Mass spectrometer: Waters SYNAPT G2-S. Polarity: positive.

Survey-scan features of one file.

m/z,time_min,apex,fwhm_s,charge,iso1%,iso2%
286.306,0.46,3.2e2,24,-,-,-
681.568,0.46,3.1e2,32,-,-,-
615.447,0.46,3.0e2,15,-,-,-
710.195,0.46,2.7e2,9,-,-,-
408.356,0.48,4.3e2,18,-,-,-
164.993,0.48,3.8e2,15,-,-,-
423.157,0.49,5.8e2,27,-,-,-
282.048,0.49,5.7e2,17,-,-,-
526.422,0.49,3.4e2,10,-,-,-
247.163,0.49,3.0e2,21,-,-,-
313.155,0.49,3.0e2,17,-,-,-
376.096,0.51,5.4e2,8,-,-,-
614.165,0.53,4.9e2,13,-,-,-
332.351,0.53,3.6e2,13,-,-,-
445.286,0.53,3.4e2,29,-,-,-
522.588,0.55,5.5e2,12,1,45,-
209.170,0.55,3.8e2,27,-,-,-
417.029,0.55,3.7e2,16,-,-,-
365.106,0.55,3.1e2,10,-,-,-
489.050,0.55,3.1e2,23,-,-,-
519.133,0.57,4.2e2,16,-,-,-
659.473,0.57,3.5e2,25,-,-,-
577.362,0.57,3.4e2,21,-,-,-
679.430,0.57,3.1e2,21,-,-,-
418.238,0.59,6.6e2,11,-,-,-
639.270,0.59,4.1e2,16,-,-,-
764.206,0.59,3.2e2,10,-,-,-
637.301,0.61,4.9e2,11,-,-,-
413.260,0.61,3.3e2,14,-,-,-
332.302,0.63,4.7e2,6,-,-,-
357.065,0.63,4.1e2,10,-,-,-
242.279,0.63,3.7e2,37,-,-,-
351.109,0.63,3.4e2,21,-,-,-
417.029,0.63,3.2e2,9,-,-,-
307.125,0.63,2.8e2,5,-,-,-
401.261,0.64,4.8e2,10,-,-,-
366.407,0.64,3.8e2,9,-,-,-
387.131,0.64,3.7e2,10,-,-,-
658.502,0.64,3.6e2,19,-,-,-
556.434,0.64,3.1e2,12,-,-,-
424.359,0.64,2.7e2,4,-,-,-
389.090,0.66,4.9e2,6,-,-,-
361.067,0.66,3.9e2,20,-,-,-
368.419,0.66,3.9e2,12,-,-,-
591.380,0.66,3.2e2,10,-,-,-
512.409,0.66,3.0e2,22,-,-,-
533.336,0.68,3.8e2,31,-,-,-
359.235,0.68,2.9e2,10,-,-,-
305.042,0.69,5.3e2,18,-,-,-
703.492,0.69,3.5e2,8,-,-,-
489.313,0.71,3.9e2,11,-,-,-
725.511,0.71,3.7e2,7,-,-,-
351.150,0.71,3.3e2,32,-,-,-
614.476,0.71,2.9e2,11,-,-,-
635.404,0.71,2.8e2,12,-,-,-
763.211,0.73,5.8e2,10,-,-,-
407.185,0.73,5.2e2,9,-,-,-
294.072,0.73,3.6e2,10,-,-,-
400.979,0.73,2.9e2,16,-,-,-
600.460,0.73,2.8e2,10,-,-,-
782.141,0.75,5.6e2,8,-,-,-
665.567,0.75,5.6e2,18,-,-,-
278.100,0.75,4.1e2,13,-,-,-
577.362,0.75,3.5e2,10,-,-,-
180.967,0.76,4.2e2,8,-,-,-
363.305,0.76,3.3e2,10,-,-,-
345.148,0.76,2.8e2,46,-,-,-
344.108,0.78,6.4e2,7,-,-,-
199.178,0.78,6.4e2,9,-,-,-
651.559,0.78,6.3e2,3,-,-,-
180.100,0.78,6.1e2,7,-,-,-
422.189,0.78,5.7e2,9,-,-,-
318.072,0.78,5.5e2,5,-,-,-
308.182,0.78,5.2e2,6,-,-,-
364.138,0.78,4.7e2,6,-,-,-
329.101,0.78,4.5e2,6,-,-,-
261.074,0.78,4.4e2,5,-,-,-
124.963,0.78,4.2e2,12,-,-,-
637.378,0.78,4.1e2,13,-,-,-
621.385,0.78,3.7e2,6,-,-,-
304.081,0.78,3.4e2,27,-,-,-
152.068,0.78,3.3e2,21,-,-,-
300.212,0.80,6.2e2,7,-,-,-
230.138,0.80,6.0e2,19,-,-,-
213.110,0.80,5.0e2,6,-,-,-
541.416,0.80,4.9e2,5,-,-,-
125.106,0.80,4.9e2,14,-,-,-
415.146,0.80,3.7e2,22,-,-,-
252.121,0.80,3.1e2,12,-,-,-
324.180,0.81,5.9e2,10,-,-,-
139.121,0.81,4.5e2,6,-,-,-
232.093,0.81,3.5e2,26,-,-,-
148.085,0.81,3.3e2,9,-,-,-
404.204,0.81,3.1e2,8,-,-,-
613.380,0.84,5.4e2,7,-,-,-
157.132,0.84,4.9e2,7,-,-,-
611.362,0.84,4.7e2,6,-,-,-
414.164,0.84,3.6e2,12,-,-,-
309.213,0.86,5.3e2,8,-,-,-
297.140,0.86,2.8e2,9,-,-,-
129.100,0.89,3.5e2,24,-,-,-
132.100,0.91,3.1e2,19,-,-,-
209.171,0.96,3.5e2,6,-,-,-
430.083,1.00,4.3e2,69,-,-,-
600.458,1.00,3.0e2,5,-,-,-
782.137,1.01,6.2e2,7,-,-,-
751.218,1.01,4.3e2,8,-,-,-
242.281,1.01,3.4e2,14,-,-,-
138.090,1.01,3.2e2,10,-,-,-
440.170,1.03,4.8e2,21,-,-,-
429.235,1.03,3.8e2,8,-,-,-
780.127,1.03,3.8e2,9,-,-,-
615.447,1.05,4.0e2,13,-,-,-
403.102,1.05,3.3e2,4,-,-,-
162.897,1.05,3.1e2,6,-,-,-
214.250,1.07,3.7e2,17,-,-,-
430.153,1.07,3.1e2,19,-,-,-
217.101,1.08,6.4e2,27,-,-,-
512.407,1.08,4.2e2,14,-,-,-
365.152,1.08,3.4e2,57,-,-,-
400.978,1.08,3.1e2,13,-,-,-
324.983,1.08,2.9e2,8,-,-,-
424.194,1.11,4.8e2,11,-,-,-
288.081,1.11,4.5e2,6,-,-,-
403.095,1.11,3.6e2,12,-,-,-
144.925,1.11,3.4e2,19,-,-,-
321.127,1.11,3.2e2,11,-,-,-
178.871,1.11,3.0e2,15,-,-,-
152.069,1.11,2.9e2,6,-,-,-
173.077,1.11,2.9e2,13,-,-,-
114.892,1.13,5.6e2,45,-,-,-
181.167,1.13,5.1e2,10,-,-,-
494.192,1.13,4.3e2,31,-,-,-
764.207,1.13,3.4e2,18,-,-,-
409.175,1.13,3.3e2,10,-,-,-
489.314,1.13,3.2e2,8,-,-,-
625.304,1.13,3.1e2,11,-,-,-
618.338,1.13,2.8e2,29,-,-,-
247.037,1.15,5.9e2,10,-,-,-
505.094,1.15,3.4e2,14,-,-,-
716.511,1.15,3.2e2,6,-,-,-
614.475,1.15,3.1e2,11,-,-,-
283.046,1.15,3.0e2,9,-,-,-
199.178,1.15,3.0e2,15,-,-,-
552.629,1.16,4.9e2,13,-,-,-
725.218,1.16,4.8e2,17,1,66,48
430.434,1.16,4.4e2,16,1,45,-
357.064,1.16,3.7e2,32,-,-,-
377.092,1.16,3.5e2,22,-,-,-
172.093,1.16,3.4e2,20,-,-,-
413.258,1.16,2.8e2,8,-,-,-
224.090,1.16,2.8e2,10,-,-,-
708.117,1.18,3.8e2,15,1,71,-
266.116,1.18,3.8e2,22,-,-,-
389.089,1.18,3.0e2,16,-,-,-
445.285,1.18,2.8e2,16,-,-,-
403.407,1.20,6.5e2,10,-,-,-
577.362,1.20,3.8e2,49,-,-,-
387.129,1.20,3.7e2,29,-,-,-
763.197,1.20,3.6e2,8,-,-,-
744.545,1.20,3.2e2,16,-,-,-
284.995,1.21,3.3e2,8,-,-,-
408.357,1.23,6.2e2,21,-,-,-
367.406,1.23,4.4e2,19,-,-,-
457.155,1.23,4.3e2,26,-,-,-
342.013,1.23,4.1e2,39,-,-,-
295.124,1.25,4.0e2,11,-,-,-
473.447,1.25,3.4e2,7,-,-,-
337.230,1.25,3.2e2,11,-,-,-
361.067,1.25,3.1e2,14,-,-,-
374.373,1.27,5.1e2,12,-,-,-
403.099,1.27,4.4e2,6,-,-,-
360.121,1.27,3.9e2,12,-,-,-
333.055,1.27,3.2e2,25,-,-,-
163.073,1.27,3.1e2,6,-,-,-
361.009,1.27,2.9e2,7,-,-,-
361.137,1.28,4.6e2,9,-,-,-
332.830,1.28,4.1e2,6,-,-,-
533.338,1.28,3.3e2,25,-,-,-
419.117,1.28,3.1e2,20,-,-,-
361.052,1.28,3.0e2,10,-,-,-
332.926,1.30,3.8e2,10,-,-,-
409.358,1.30,3.4e2,16,-,-,-
283.084,1.30,3.4e2,10,-,-,-
312.360,1.30,3.3e2,4,-,-,-
361.083,1.30,3.2e2,17,-,-,-
332.913,1.30,3.1e2,8,-,-,-
360.383,1.32,5.8e2,12,-,-,-
210.991,1.32,4.3e2,18,-,-,-
368.419,1.33,5.8e2,21,-,-,-
344.109,1.33,4.5e2,24,-,-,-
332.758,1.33,4.4e2,10,-,-,-
360.333,1.33,4.0e2,11,-,-,-
723.455,1.33,3.8e2,14,-,-,-
361.125,1.33,3.4e2,17,-,-,-
352.210,1.33,3.2e2,73,-,-,-
409.177,1.33,3.1e2,15,-,-,-
637.459,1.33,2.9e2,28,-,-,-
792.655,1.33,2.8e2,9,-,-,-
544.164,1.35,3.7e2,26,-,-,-
270.312,1.35,3.6e2,7,-,-,-
424.197,1.35,3.4e2,28,-,-,-
376.100,1.35,2.9e2,6,-,-,-
556.433,1.35,2.8e2,34,-,-,-
312.358,1.38,6.4e2,16,-,-,-
346.066,1.38,5.5e2,7,-,-,-
373.180,1.38,4.4e2,24,-,-,-
333.062,1.38,3.8e2,11,-,-,-
346.305,1.38,3.6e2,25,-,-,-
361.103,1.38,3.3e2,9,-,-,-
277.102,1.40,3.9e2,9,-,-,-
247.162,1.40,3.2e2,41,-,-,-
124.075,1.40,3.1e2,11,-,-,-
127.074,1.41,5.5e2,11,-,-,-
591.378,1.41,3.2e2,33,-,-,-
332.400,1.41,3.2e2,22,-,-,-
374.336,1.41,3.1e2,20,-,-,-
637.295,1.43,4.4e2,16,-,-,-
393.243,1.43,3.6e2,31,-,-,-
613.378,1.43,3.0e2,18,-,-,-
663.449,1.43,3.0e2,13,-,-,-
389.089,1.43,2.8e2,22,-,-,-
348.321,1.45,5.7e2,16,-,-,-
332.932,1.45,4.0e2,10,-,-,-
361.070,1.45,3.5e2,11,-,-,-
372.091,1.45,3.5e2,4,-,-,-
283.043,1.45,2.9e2,16,-,-,-
147.008,1.47,4.2e2,6,-,-,-
632.106,1.47,2.9e2,20,-,-,-
155.972,1.48,3.2e2,50,-,-,-
423.470,1.50,4.4e2,19,-,-,-
332.973,1.52,3.0e2,8,-,-,-
174.088,1.52,2.9e2,35,-,-,-
709.116,1.52,2.8e2,23,-,-,-
334.137,1.52,2.7e2,8,-,-,-
305.154,1.53,4.3e2,17,-,-,-
361.065,1.53,3.5e2,13,-,-,-
165.111,1.53,3.0e2,30,-,-,-
418.237,1.55,6.3e2,21,-,-,-
332.825,1.55,2.9e2,4,-,-,-
387.094,1.55,2.9e2,38,-,-,-
163.073,1.57,4.4e2,48,-,-,-
500.480,1.57,3.6e2,12,-,-,-
505.100,1.59,3.5e2,26,-,-,-
318.073,1.59,3.2e2,11,-,-,-
526.421,1.59,3.1e2,19,-,-,-
528.501,1.60,4.6e2,5,-,-,-
360.334,1.60,4.2e2,12,-,-,-
689.179,1.60,3.9e2,10,-,-,-
332.917,1.60,3.2e2,9,-,-,-
615.171,1.60,2.7e2,11,-,-,-
440.174,1.62,3.3e2,14,-,-,-
453.203,1.65,3.8e2,31,-,-,-
552.631,1.67,3.8e2,13,-,-,-
547.354,1.67,3.0e2,29,-,-,-
403.407,1.68,4.2e2,18,-,-,-
253.224,1.68,3.5e2,42,-,-,-
416.031,1.70,5.4e2,19,-,-,-
407.182,1.70,4.2e2,5,-,-,-
781.146,1.73,5.8e2,12,-,-,-
591.378,1.73,3.5e2,11,-,-,-
497.227,1.73,3.3e2,17,-,-,-
658.501,1.73,2.9e2,61,-,-,-
366.408,1.75,5.2e2,6,-,-,-
172.093,1.75,3.1e2,24,-,-,-
836.239,1.77,5.9e2,10,-,-,-
284.992,1.79,5.9e2,56,-,-,-
838.227,1.79,3.8e2,11,-,-,-
417.030,1.79,3.3e2,23,-,-,-
313.155,1.79,3.0e2,20,-,-,-
351.107,1.79,3.0e2,15,-,-,-
422.189,1.79,2.8e2,7,-,-,-
489.049,1.82,3.8e2,17,-,-,-
152.069,1.82,3.0e2,49,-,-,-
332.355,1.84,4.1e2,12,-,-,-
393.246,1.84,3.5e2,13,-,-,-
571.596,1.85,3.3e2,14,-,-,-
404.090,1.85,3.0e2,8,-,-,-
180.967,1.85,2.8e2,49,-,-,-
522.591,1.87,5.9e2,31,-,-,-
208.094,1.87,3.4e2,14,-,-,-
394.436,1.89,4.1e2,22,-,-,-
570.451,1.89,3.8e2,7,-,-,-
242.282,1.89,3.4e2,13,-,-,-
375.210,1.92,3.9e2,13,-,-,-
253.113,1.92,3.2e2,15,-,-,-
232.094,1.92,3.0e2,62,-,-,-
333.006,1.92,2.7e2,8,-,-,-
502.491,1.93,6.2e2,11,-,-,-
614.474,1.93,2.8e2,45,-,-,-
361.121,1.93,2.8e2,11,-,-,-
154.084,1.95,5.3e2,59,-,-,-
533.337,1.95,4.2e2,17,-,-,-
429.078,1.95,3.7e2,6,-,-,-
387.127,1.95,3.5e2,15,-,-,-
417.163,1.95,3.2e2,12,-,-,-
247.037,1.97,6.3e2,15,-,-,-
631.105,1.97,5.7e2,15,-,-,-
278.098,1.97,5.1e2,46,-,-,-
221.081,1.97,5.0e2,17,-,-,-
512.408,1.97,4.0e2,9,-,-,-
836.209,1.97,3.6e2,9,-,-,-
253.222,1.97,3.2e2,8,-,-,-
351.150,1.97,3.1e2,8,-,-,-
504.100,1.97,3.0e2,32,-,-,-
277.101,1.99,4.8e2,28,-,-,-
283.084,1.99,4.7e2,29,-,-,-
266.998,1.99,4.4e2,8,-,-,-
326.962,1.99,3.9e2,9,-,-,-
333.053,1.99,3.4e2,12,-,-,-
332.304,1.99,3.1e2,17,-,-,-
473.446,1.99,2.9e2,39,-,-,-
430.153,1.99,2.8e2,21,-,-,-
393.243,2.00,4.8e2,26,-,-,-
344.110,2.00,3.8e2,42,-,-,-
409.175,2.00,3.6e2,4,-,-,-
305.060,2.00,3.3e2,12,-,-,-
373.118,2.02,3.9e2,32,-,-,-
400.980,2.02,3.8e2,44,-,-,-
424.197,2.04,4.7e2,29,-,-,-
357.067,2.04,4.2e2,8,-,-,-
440.166,2.04,3.6e2,5,-,-,-
224.089,2.04,2.8e2,18,-,-,-
446.128,2.05,4.8e2,14,-,-,-
178.871,2.05,3.0e2,24,-,-,-
403.099,2.07,6.3e2,21,-,-,-
473.124,2.07,5.0e2,10,1,44,-
144.925,2.07,3.3e2,50,-,-,-
329.101,2.07,3.0e2,65,-,-,-
429.233,2.07,2.8e2,20,-,-,-
127.073,2.09,5.3e2,37,-,-,-
313.155,2.09,4.1e2,32,-,-,-
376.095,2.09,4.0e2,40,-,-,-
363.306,2.09,3.4e2,23,-,-,-
318.073,2.09,3.2e2,31,-,-,-
681.483,2.09,2.8e2,6,-,-,-
304.080,2.09,2.8e2,8,-,-,-
305.042,2.11,5.5e2,21,-,-,-
663.444,2.11,3.9e2,24,-,-,-
539.160,2.11,3.0e2,24,-,-,-
242.278,2.12,3.2e2,10,-,-,-
164.969,2.14,5.8e2,32,-,-,-
689.188,2.14,5.3e2,12,-,-,-
129.100,2.14,3.3e2,29,-,-,-
354.278,2.14,3.3e2,25,-,-,-
311.166,2.14,3.2e2,27,-,-,-
286.306,2.14,3.1e2,38,-,-,-
482.399,2.14,2.9e2,8,-,-,-
688.181,2.16,6.0e2,11,-,-,-
473.128,2.16,6.0e2,38,-,-,-
207.030,2.16,4.6e2,12,-,-,-
266.998,2.16,4.2e2,15,-,-,-
635.404,2.16,3.3e2,23,-,-,-
346.067,2.19,5.4e2,24,-,-,-
303.062,2.19,4.3e2,10,-,-,-
280.113,2.19,3.7e2,28,-,-,-
361.068,2.19,3.3e2,9,-,-,-
170.126,2.20,5.4e2,10,-,-,-
782.143,2.20,5.3e2,6,-,-,-
360.082,2.20,4.1e2,29,-,-,-
330.094,2.22,6.2e2,11,-,-,-
335.339,2.22,5.0e2,20,-,-,-
342.011,2.22,4.3e2,8,-,-,-
710.196,2.22,3.9e2,63,-,-,-
214.249,2.22,3.2e2,26,-,-,-
544.164,2.22,3.1e2,30,-,-,-
453.202,2.22,2.9e2,15,-,-,-
429.083,2.24,5.4e2,56,-,-,-
282.047,2.24,5.0e2,16,-,-,-
389.089,2.24,3.8e2,22,-,-,-
135.079,2.24,3.2e2,121,-,-,-
271.015,2.24,2.9e2,13,-,-,-
289.067,2.25,5.6e2,32,-,-,-
194.152,2.25,5.4e2,11,-,-,-
725.220,2.25,5.3e2,12,-,-,-
158.152,2.25,3.2e2,5,-,-,-
286.067,2.25,3.2e2,7,-,-,-
417.028,2.25,3.0e2,16,-,-,-
357.062,2.27,5.3e2,29,-,-,-
261.074,2.27,3.8e2,13,-,-,-
403.103,2.27,3.7e2,9,-,-,-
360.121,2.27,3.2e2,17,-,-,-
430.155,2.27,3.2e2,24,-,-,-
838.214,2.27,2.8e2,13,-,-,-
639.272,2.27,2.7e2,17,-,-,-
552.627,2.29,5.0e2,14,-,-,-
360.332,2.29,4.1e2,33,-,-,-
124.963,2.29,3.8e2,60,-,-,-
519.132,2.29,3.6e2,14,-,-,-
403.092,2.29,3.4e2,13,-,-,-
727.217,2.29,2.9e2,8,-,-,-
201.110,2.29,2.9e2,7,-,-,-
327.196,2.29,2.8e2,5,-,-,-
310.196,2.29,2.7e2,34,-,-,-
332.800,2.29,2.7e2,9,-,-,-
170.127,2.31,5.4e2,17,-,-,-
157.973,2.31,4.9e2,17,-,-,-
494.195,2.31,3.9e2,37,-,-,-
268.975,2.31,2.9e2,11,-,-,-
346.065,2.32,6.2e2,5,-,-,-
